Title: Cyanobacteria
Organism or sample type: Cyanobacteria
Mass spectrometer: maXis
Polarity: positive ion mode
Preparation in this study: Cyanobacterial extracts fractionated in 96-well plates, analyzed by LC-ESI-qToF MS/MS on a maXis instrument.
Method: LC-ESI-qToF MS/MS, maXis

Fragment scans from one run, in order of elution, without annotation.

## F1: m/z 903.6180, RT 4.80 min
245.1105 / 14
257.1111 / 23
258.1123 / 6
313.1736 / 23
314.1776 / 6
331.1848 / 100
332.1889 / 17
613.3876 / 5
617.3990 / 53
618.4016 / 19

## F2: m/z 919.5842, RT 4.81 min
313.1736 / 44
331.1794 / 26
347.1508 / 18
405.1510 / 14
461.2157 / 26
529.2777 / 22
597.3367 / 15
633.3623 / 100
634.3669 / 30
639.3779 / 89

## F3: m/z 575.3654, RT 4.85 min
149.0923 / 4
207.0985 / 6
234.0928 / 4
235.1275 / 5
289.1503 / 24
290.1606 / 5
291.1935 / 100
292.1959 / 20
309.2025 / 30
310.2089 / 5

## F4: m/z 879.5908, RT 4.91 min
307.1586 / 90
308.1604 / 40
313.1735 / 63
325.1689 / 85
326.1716 / 28
343.1767 / 26
575.3613 / 47
593.3731 / 100
594.3704 / 36
599.3867 / 36

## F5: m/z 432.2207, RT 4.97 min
188.0996 / 5
189.1101 / 6
202.1170 / 5
233.1161 / 6
307.1569 / 7
325.1684 / 6
414.2034 / 16
415.2085 / 6
429.2264 / 8
432.2168 / 100

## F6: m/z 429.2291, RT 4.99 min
111.0806 / 67
142.0514 / 61
161.0923 / 88
211.0587 / 100
229.0751 / 65
237.0771 / 64
251.2160 / 67
259.1450 / 70
326.1675 / 69
414.2029 / 92

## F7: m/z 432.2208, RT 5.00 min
147.1396 / 4
155.1084 / 6
176.1044 / 5
237.0886 / 4
307.1577 / 6
396.2081 / 3
407.1917 / 4
414.2085 / 17
430.2272 / 5
432.2183 / 100

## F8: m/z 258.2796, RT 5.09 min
162.9730 / 7
176.9608 / 6
189.1669 / 7
198.0883 / 7
215.0679 / 7
238.0853 / 6
239.0918 / 7
252.1096 / 6
256.2631 / 10
258.2773 / 100

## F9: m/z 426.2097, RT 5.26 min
166.0724 / 10
232.0968 / 10
288.9195 / 13
318.1512 / 11
321.2258 / 10
332.1142 / 10
345.1890 / 10
410.2072 / 15
424.2020 / 26
426.2040 / 100

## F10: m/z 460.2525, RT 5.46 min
127.0918 / 9
151.0766 / 8
179.0163 / 8
192.0430 / 7
253.1825 / 7
316.9063 / 7
353.0577 / 9
419.2821 / 7
458.2064 / 11
460.2514 / 100

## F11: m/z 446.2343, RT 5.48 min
168.0506 / 6
189.1082 / 6
202.1163 / 6
300.1567 / 7
302.0847 / 6
371.1630 / 6
443.2967 / 6
444.1709 / 8
444.2202 / 11
446.2322 / 100

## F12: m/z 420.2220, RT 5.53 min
178.0685 / 12
192.0818 / 12
290.1204 / 23
291.1209 / 5
354.1874 / 8
370.1837 / 6
386.2121 / 7
387.2177 / 8
388.1945 / 5
420.2200 / 100
